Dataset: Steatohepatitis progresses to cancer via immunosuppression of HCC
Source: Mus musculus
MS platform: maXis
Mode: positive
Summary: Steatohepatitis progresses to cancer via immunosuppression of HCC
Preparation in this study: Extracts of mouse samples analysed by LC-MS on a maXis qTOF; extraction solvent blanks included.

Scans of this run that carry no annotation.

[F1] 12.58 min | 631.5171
strong (>30%): 631.5181
medium (5-30%): 349.2716 628.4977 629.5068
weak (<5%): 84.0888 173.1375 271.1579 322.2033 348.2551 367.2534 485.3180 523.4533 610.0463 610.4084 610.5012 610.5392 616.4570 629.4014

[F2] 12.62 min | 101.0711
strong (>30%): 101.0716
medium (5-30%): 100.5114

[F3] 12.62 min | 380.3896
strong (>30%): 380.3873
medium (5-30%): 111.1161 128.1171 135.1066 135.1174 147.1074 198.1830 238.9750 252.1746 296.2863 298.2461 310.3081 322.2425 338.3455 339.1905 362.2676 363.3093 378.1909

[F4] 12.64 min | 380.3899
strong (>30%): 380.3877
medium (5-30%): 111.0818 166.1670 169.0811 182.9975 295.2410 332.2903 349.3524 363.3062 378.2552 378.4602
weak (<5%): 163.1515 255.2536 337.2836 338.3389 378.6940

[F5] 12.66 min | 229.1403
strong (>30%): 229.1398
medium (5-30%): 133.0801 142.9894 163.0999 175.1035 204.1038 211.1252
weak (<5%): 186.9814

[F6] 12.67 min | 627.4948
strong (>30%): 625.4819 627.4949
medium (5-30%): 237.2226 280.2267 346.2452 609.4815 610.4798 624.4802 624.5619 625.3806
weak (<5%): 117.0892 136.0747 209.1102 210.1969 216.1385 296.3087 307.1864 581.5283

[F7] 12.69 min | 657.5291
strong (>30%): 657.5303
medium (5-30%): 655.4957
weak (<5%): 117.0726 234.1542 271.1594 287.1277 363.1842 377.2708 490.5544 503.3755 504.8266 590.5204 637.5704 654.4606 654.5364 654.5856 655.4548 655.5836

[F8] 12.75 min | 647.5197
strong (>30%): 645.5229 647.5208
medium (5-30%): 644.4998
weak (<5%): 115.9651 123.1156 194.1994 248.1224 257.0632 337.2326 365.2657 366.2689 369.1864 393.2321 469.3713 643.4891 644.4192 644.5642 645.4386

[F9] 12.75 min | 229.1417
strong (>30%): 229.1394
medium (5-30%): 119.9774 135.0285 154.0149 163.9671 178.0841 181.9624 186.9764 189.1068 191.1635

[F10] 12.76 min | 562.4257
strong (>30%): 562.4258
medium (5-30%): 264.2667 294.1096 308.1288 350.1768 364.1922 392.2193 420.2554 434.2724 548.4079 559.3809 559.5186 560.4611
weak (<5%): 309.1324 322.1440 336.1586 542.4955 559.4531

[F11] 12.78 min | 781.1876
strong (>30%): 781.1884
medium (5-30%): 184.0737 355.0752 777.5930 778.6074 779.5585
weak (<5%): 125.0004 148.0045 223.0670 282.2942 356.0621 357.0645 359.0289 371.1075 431.0854 445.1168 474.7864 778.5760

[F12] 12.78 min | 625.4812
strong (>30%): 625.4771
medium (5-30%): 86.0950 251.2445 317.2009 609.4866 622.4471 622.5145 622.9536 623.4723 623.5417
weak (<5%): 83.0853 201.1700 314.3255 387.3459 578.4711 610.5384 622.0187 622.5684

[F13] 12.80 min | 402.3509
strong (>30%): 402.3504
medium (5-30%): 85.1008 136.0528 137.0605 138.0673 177.0902 178.1032
weak (<5%): 107.0483 111.0473 119.0614 133.0816 139.0262 150.0690 219.0357 259.2043 305.1131 358.9146 372.3118

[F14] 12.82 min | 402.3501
strong (>30%): 402.3483
medium (5-30%): 103.0754 121.0652 136.0492 137.0599 138.0679 150.0698 163.9745 176.9201 177.0907 178.1070 352.1243
weak (<5%): 163.0755 164.0802 179.1007 192.1142 359.2239 359.2875

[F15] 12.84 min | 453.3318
strong (>30%): 187.0355 453.3340
weak (<5%): 127.0152 155.0090 160.0722 188.0382 197.0965 205.0485 236.1034 282.8191 288.9739 313.2885 340.1635 410.3507 422.2595 434.4311 451.1823 451.2267

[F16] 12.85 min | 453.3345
strong (>30%): 187.0374 453.3318
medium (5-30%): 188.0391 205.0472
weak (<5%): 89.0577 95.0792 159.1187 218.2273 254.1670 262.1279 263.1681 274.1502 290.1598 306.0832 374.7514 422.2533 451.3174 451.3757

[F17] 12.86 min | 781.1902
strong (>30%): 781.1821
medium (5-30%): 101.0708 137.1064 184.0751 285.0135 301.0539 355.0634 449.2525 497.3429 505.1111 694.0157 765.3604 777.5018 777.5652 778.2287 779.4888 779.5492 779.6044

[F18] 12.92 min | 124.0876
strong (>30%): 124.0878
medium (5-30%): 123.0918 124.0409
weak (<5%): 123.9882

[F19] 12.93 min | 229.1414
strong (>30%): 229.1416
medium (5-30%): 145.9528 163.9677 184.8898 202.9017 204.0901

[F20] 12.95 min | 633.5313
strong (>30%): 633.5318
medium (5-30%): 271.2256 630.5157 631.4901
weak (<5%): 153.0937 232.9086 277.1989 285.2440 326.2139 378.1861 425.3717 493.4847 528.2988 616.4607 630.4014 630.4455 630.5662 631.4175

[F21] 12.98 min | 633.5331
strong (>30%): 633.5287
medium (5-30%): 630.5112 631.5152
weak (<5%): 125.0857 207.0020 271.2311 285.2496 334.2426 355.0657 357.9021 444.1509 493.4661 494.4706 616.4384 616.4716 630.3970 630.4275 630.7280

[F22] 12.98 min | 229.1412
strong (>30%): 229.1418
medium (5-30%): 145.9513 161.0210 163.9634 181.9722 186.0615 189.1176 204.1060
weak (<5%): 141.9832

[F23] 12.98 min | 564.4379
strong (>30%): 562.4445 564.4420
medium (5-30%): 99.0789 202.1235 214.0898 348.2538 443.3757 445.4144 520.3750 534.3976 546.3957 547.3959 548.4070 548.4634 549.4095 550.4537 561.3228 562.5330

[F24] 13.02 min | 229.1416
strong (>30%): 229.1402
medium (5-30%): 119.9744 171.0802 173.0666 184.8970 188.9796 189.1181 210.1482
weak (<5%): 147.8306 181.9739 189.0849 211.1272

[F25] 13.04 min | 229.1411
strong (>30%): 229.1416
medium (5-30%): 119.9759 148.0873 167.0670 184.9008 203.0939 204.1024 204.9845
weak (<5%): 163.9654 203.1288

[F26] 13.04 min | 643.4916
strong (>30%): 363.2484 641.4806 643.4895
medium (5-30%): 145.0598 237.2226 263.1633 266.2404 294.2378 305.2502 345.2337 349.1710 364.1882 399.2803 615.4656 630.4736 640.4866 640.5422 641.5920

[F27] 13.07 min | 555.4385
strong (>30%): 555.4381
medium (5-30%): 142.9397 266.2838 276.1354 284.2969 536.4976 537.5081 538.5132 539.5247
weak (<5%): 137.1347 240.2655 253.2219 270.2770 282.2803 518.5001 520.9091 553.4224 553.4954

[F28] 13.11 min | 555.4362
strong (>30%): 536.4997 555.4395
medium (5-30%): 142.9394 211.2173 253.2188 254.2825 266.2849 270.2774 276.1321 284.2890 511.2758 518.4993 537.5058 538.5130 553.4239
weak (<5%): 267.2277 512.2813 553.3887

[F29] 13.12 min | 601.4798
strong (>30%): 599.4639 601.4736
medium (5-30%): 273.1866 321.1327 321.2359 322.1386 322.2354 323.1920 364.2470 476.3450 496.3504 502.3345 556.5306 581.4879 588.4272 598.4927 598.5356 599.5103

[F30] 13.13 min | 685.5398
strong (>30%): 682.4548 683.4755 683.5194 685.5396
medium (5-30%): 376.2633 681.5181 682.7839
weak (<5%): 115.0760 142.9422 188.1526 287.8424 301.2039 355.0796 356.9640 562.3776 682.1122 682.5754 683.6281

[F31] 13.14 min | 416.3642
strong (>30%): 151.0761 416.3658
medium (5-30%): 150.0696 152.0825 163.0787 178.0965 191.1086 205.1282 219.1378
weak (<5%): 94.1131 112.8870 123.0832 135.0781 153.0821 159.0811 166.1002 261.1913 377.1479

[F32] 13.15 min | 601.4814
strong (>30%): 601.4797
medium (5-30%): 186.1216 229.1646 233.1734 247.8242 292.2669 319.2255 321.2327 322.1413 340.3435 355.3886 389.2538 447.2743 467.3103 598.4562 598.5297 599.4651 599.5251

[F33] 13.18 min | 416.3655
strong (>30%): 151.0754 191.1103 416.3637
medium (5-30%): 122.0703 123.0764 150.0687 152.0785 164.0599 177.0925 178.0958 187.1160 219.1375 313.1567
weak (<5%): 125.0656 151.8399 172.0822 179.1006 358.1367

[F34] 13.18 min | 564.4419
strong (>30%): 562.4432 564.4427
medium (5-30%): 188.1096 202.1238 264.2672 548.4115 549.4194 561.4924
weak (<5%): 174.0907 308.1307 438.3467 469.4194 520.3787 521.3822 522.3976 535.4166 550.4185 562.3839

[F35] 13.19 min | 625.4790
strong (>30%): 623.5475 625.4806
medium (5-30%): 145.1017 149.1348 158.0844 219.2104 224.0563 265.2077 265.2342 294.2393 312.2583 329.2470 341.3506 370.3127 621.7111 622.5113 623.4196 623.4658

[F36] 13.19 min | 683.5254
strong (>30%): 681.4537 681.4966 683.5279
medium (5-30%): 135.1164 202.1218 322.2350 470.3781 680.4479 680.5143 681.1821 682.0125
weak (<5%): 272.1044 297.0816 345.8755 346.2459 347.3067 387.2487 455.2364

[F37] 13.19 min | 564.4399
strong (>30%): 564.4416
medium (5-30%): 188.1104 202.1231 520.3769 548.4101 549.4116 561.4847 562.4449
weak (<5%): 214.1265 218.1520 282.2792 438.3471 521.3800 535.4108 536.4082 550.4118 550.5184 562.5159

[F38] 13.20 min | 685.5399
strong (>30%): 683.5231 685.5418
medium (5-30%): 402.2219 682.4619
weak (<5%): 83.0611 101.0696 203.1301 220.1654 286.2542 293.2070 299.0672 405.2631 523.4678 581.5280 647.4866 681.4965 682.6960 683.3090

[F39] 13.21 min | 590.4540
strong (>30%): 574.4209 590.4583
medium (5-30%): 202.1228 575.4264 587.4970
weak (<5%): 101.0719 143.0838 217.1486 269.1038 308.1341 320.2319 530.3960 546.3898 547.4037 561.4098 571.4940 587.4526 587.5553

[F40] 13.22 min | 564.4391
strong (>30%): 564.4399
medium (5-30%): 202.1194 264.2705 265.2766 520.3754 548.4108 549.4158 561.4974 562.4429 562.5054
weak (<5%): 142.9401 217.1451 243.2073 504.3731 522.3979 536.4058 544.5020 561.4103

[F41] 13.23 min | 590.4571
strong (>30%): 590.4554
medium (5-30%): 202.1226 203.1290 546.3916 574.4257 575.4364
weak (<5%): 188.1098 216.1382 218.1533 284.2945 510.2342 547.3949 561.6268 576.4391 587.3906 587.5406 588.4510 588.5471

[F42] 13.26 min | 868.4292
strong (>30%): 868.4288
medium (5-30%): 501.3723 545.3670 561.3959 562.3914 563.3837 622.4220 623.4105 624.3794 625.3916 806.4189 824.4500 825.4437 850.4070 865.5715
weak (<5%): 403.2590 806.4687 850.5954

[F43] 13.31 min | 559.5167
strong (>30%): 559.5169
medium (5-30%): 264.2719 265.2942 282.2774 538.5270 544.5046 545.5134 556.5300 557.4691
weak (<5%): 84.0292 277.1075 289.2169 318.3152 539.5398 544.4631 548.4020 556.4638 557.3159

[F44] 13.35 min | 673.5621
strong (>30%): 673.5612
medium (5-30%): 670.5195 671.5198
weak (<5%): 232.1389 268.3072 279.1862 279.2376 320.2994 322.7285 359.2469 403.1385 435.2821 465.8251 657.5270 667.1108 670.4454 670.6237 671.4114

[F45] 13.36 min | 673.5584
strong (>30%): 673.5604
medium (5-30%): 670.5117 671.5250
weak (<5%): 95.0826 286.2333 291.2289 330.2528 347.2641 348.2571 370.2413 489.3246 546.4751 623.0031 628.4256 657.5882 661.1344 669.9318 671.1120

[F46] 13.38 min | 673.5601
strong (>30%): 673.5612
medium (5-30%): 670.5068 671.5159
weak (<5%): 101.0697 105.0632 117.0904 195.1319 249.2364 250.1427 319.1889 367.2196 389.2713 611.0497 613.5815 656.5255 669.4061 670.4612 670.6711

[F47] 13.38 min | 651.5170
strong (>30%): 651.5151
medium (5-30%): 648.4976 649.4810 649.5364
weak (<5%): 161.1299 228.1440 231.1412 335.2560 341.3572 346.2453 350.1721 365.2651 414.3557 537.3265 616.4508 632.5168 648.4283 649.4126

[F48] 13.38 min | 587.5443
strong (>30%): 585.5315 587.5475
medium (5-30%): 308.1311 574.4272 575.4303 584.5073
weak (<5%): 165.0879 240.1071 287.2672 295.1207 301.2928 385.1936 393.2388 419.3033 434.2747 576.4542 584.3364 585.3677

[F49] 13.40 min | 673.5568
strong (>30%): 673.5602
medium (5-30%): 670.4993 671.5226
weak (<5%): 157.1286 210.1274 283.2044 375.2902 392.2657 397.3614 553.8437 637.6220 657.4910 669.4792 669.9863 670.4519 670.5720 670.9342 671.6098

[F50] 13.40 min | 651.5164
strong (>30%): 649.5542 651.5151
medium (5-30%): 232.1368 310.1491 648.4557 648.4832 648.5265
weak (<5%): 176.8530 210.0781 283.8632 307.2621 340.2515 365.2793 395.3007 546.3986 608.4761 646.4895 647.8418

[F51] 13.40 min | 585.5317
strong (>30%): 585.5324
medium (5-30%): 308.1325 574.4233
weak (<5%): 186.0932 187.1673 211.1448 294.1154 295.1199 392.2243 468.1508 476.3076 568.5098 582.4510 582.5600 583.4493 583.4826 583.5428 583.6431

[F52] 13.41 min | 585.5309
strong (>30%): 585.5355
weak (<5%): 244.1185 283.2813 292.2522 294.1108 295.1248 308.1265 309.1312 336.1549 406.2332 434.2692 528.4587 574.3811 582.4274 582.4616 582.5381 583.4736 583.5520

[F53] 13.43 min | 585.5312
strong (>30%): 585.5334
medium (5-30%): 583.4708
weak (<5%): 121.0943 142.9342 167.0750 177.1611 181.1347 188.0989 214.1708 222.1229 246.8461 294.1137 308.1298 322.1502 378.2016 420.2488 469.0806 574.4256

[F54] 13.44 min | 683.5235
strong (>30%): 683.5256
medium (5-30%): 86.0935 101.0683 175.1174 201.0091 326.2654 443.3372 554.4702 618.5764 629.7867 642.0743 680.4985 680.5919 680.7184 681.0305 681.4816 681.5285 681.5698

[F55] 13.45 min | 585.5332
strong (>30%): 585.5338
medium (5-30%): 294.1153 295.1245 308.1295 392.2222 583.4778
weak (<5%): 150.8668 227.1880 257.8080 264.2406 266.1209 322.1389 371.2392 373.3660 420.2521 434.2690 560.6281 570.5320

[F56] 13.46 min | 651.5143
strong (>30%): 649.4865 651.5166
medium (5-30%): 101.0669 204.1080 341.3582 468.3541 551.5426 591.4707 628.7581 633.5110 648.4427 648.5334 649.5585
weak (<5%): 174.0535 232.9191 414.3579 598.4618 629.1099

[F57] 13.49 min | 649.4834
strong (>30%): 649.4792
medium (5-30%): 468.3584 469.3639 646.4487 646.5201 647.4382 647.5352
weak (<5%): 105.0740 109.9549 135.1162 147.0389 204.1088 222.1240 310.1457 315.6917 368.2789 610.5286 632.4922

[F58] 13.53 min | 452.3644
strong (>30%): 452.3613
medium (5-30%): 186.0631 245.0223 341.0725 365.1924 380.4219 385.0021
weak (<5%): 202.9635 247.1618 282.8121 378.2338 436.1944 448.0786 450.4070

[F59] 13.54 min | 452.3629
strong (>30%): 452.3575
medium (5-30%): 151.1151 154.1245 174.0920 200.2383 203.0870 209.9682 217.0454 217.1552 218.1561 241.1027 315.1252 367.9805 450.2472 450.3492

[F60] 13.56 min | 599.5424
strong (>30%): 599.5507
medium (5-30%): 277.2120 551.5602 596.5062
weak (<5%): 124.0866 135.1212 137.1325 204.1084 332.1619 343.2221 356.2155 447.2917 502.2822 552.5309 581.4003 596.4310 597.4409 597.4888

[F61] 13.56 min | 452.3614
strong (>30%): 452.3666
medium (5-30%): 75.0460 188.0398 226.0730 284.8197 320.2235 411.3663 450.1652 450.3668

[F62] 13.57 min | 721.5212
strong (>30%): 721.5237
medium (5-30%): 82.0653 187.7785 248.1501 322.2006 380.7444 409.2635 495.8237 497.8094 718.5357 718.5951
weak (<5%): 81.0680 183.0612 360.2534 466.2953 525.8390 685.4504 694.1464

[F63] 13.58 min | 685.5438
strong (>30%): 683.5201 685.5457
medium (5-30%): 124.0920 222.9646 263.1521 291.1481 328.2302 426.4179 550.5082 551.5249 681.4614 682.5728 682.6683 683.1003 683.6309
weak (<5%): 160.1437 359.0652 585.4595

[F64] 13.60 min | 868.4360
strong (>30%): 868.4293
medium (5-30%): 501.3691 502.3815 503.3524 561.4049 562.3867 563.3929 622.4072 623.4075 624.3828 625.3917 669.4020 806.4305 824.4445 825.4642 827.4551 865.5908 866.5981

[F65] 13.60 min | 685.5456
strong (>30%): 685.5445
medium (5-30%): 111.0548 255.1302 259.1575 285.0754 291.1521 313.2777 445.3709 545.4360 581.4697 670.5191 682.5215 683.4263 683.5243
weak (<5%): 240.0913 373.0827 397.3748 629.1186

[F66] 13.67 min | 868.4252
strong (>30%): 868.4291
medium (5-30%): 501.3727 503.3445 561.3884 562.3965 622.4041 623.4100 624.3851 806.4266 808.4257 825.4385 850.4233 851.4285 864.6545 864.7872 865.5897 866.4019 866.6006

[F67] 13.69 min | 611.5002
strong (>30%): 611.5003
medium (5-30%): 282.3311 370.2256 511.4147 608.4232 609.4814
weak (<5%): 142.9400 173.0800 263.1617 263.2283 329.2534 351.0332 371.2361 388.2500 604.0399 609.0626 609.4250 609.7296

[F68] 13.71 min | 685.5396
strong (>30%): 685.5380
medium (5-30%): 157.1164 174.0899 263.1632 445.3671 628.7530 682.5516 683.5311 683.5756
weak (<5%): 361.2036 377.2648 393.2202 405.2819 411.2512 585.4575 609.2267 628.7875 682.4804

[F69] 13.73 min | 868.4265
strong (>30%): 868.4276
medium (5-30%): 501.3651 502.3819 561.3945 562.3962 606.3693 622.4170 624.3874 807.4214 824.4462 825.4404 864.6545 865.6725
weak (<5%): 503.3424 563.3787 747.3946 851.4186 865.5975

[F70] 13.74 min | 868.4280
strong (>30%): 868.4257
medium (5-30%): 501.3675 561.3886 563.4068 598.3328 622.4180 623.4086 624.3938 684.3986 806.4379 807.4147 824.4474 825.4670 864.6574 865.6384 866.4152 866.6004 866.6502

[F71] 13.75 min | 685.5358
strong (>30%): 685.5377
medium (5-30%): 445.3678 683.5050
weak (<5%): 80.9495 129.0534 263.1603 264.1712 347.2641 552.2983 585.4486 587.4650 611.5133 624.7265 682.0732 682.4692 682.5281 682.6413 683.4469

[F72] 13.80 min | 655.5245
strong (>30%): 653.5098 655.5237
medium (5-30%): 599.0696 652.4963 652.5490 652.5971
weak (<5%): 101.0694 139.1141 142.9403 319.8373 346.2283 352.3741 444.3426 548.3174 568.5018 653.1605 653.2203 653.4454

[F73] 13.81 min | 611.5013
strong (>30%): 611.4983
medium (5-30%): 263.1642 609.4710
weak (<5%): 164.9188 223.1289 263.2380 282.3147 329.2477 470.5163 471.3888 511.4010 596.5110 608.4139 608.4606 608.4965 608.6682 609.1631 609.3368

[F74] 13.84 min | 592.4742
strong (>30%): 576.4409 590.4763 592.4729
medium (5-30%): 577.4420
weak (<5%): 174.0870 202.1210 217.1395 322.1435 503.4049 548.4111 549.4141 561.5256 574.8093 578.4691 579.4578 589.4405 589.4925 590.0024
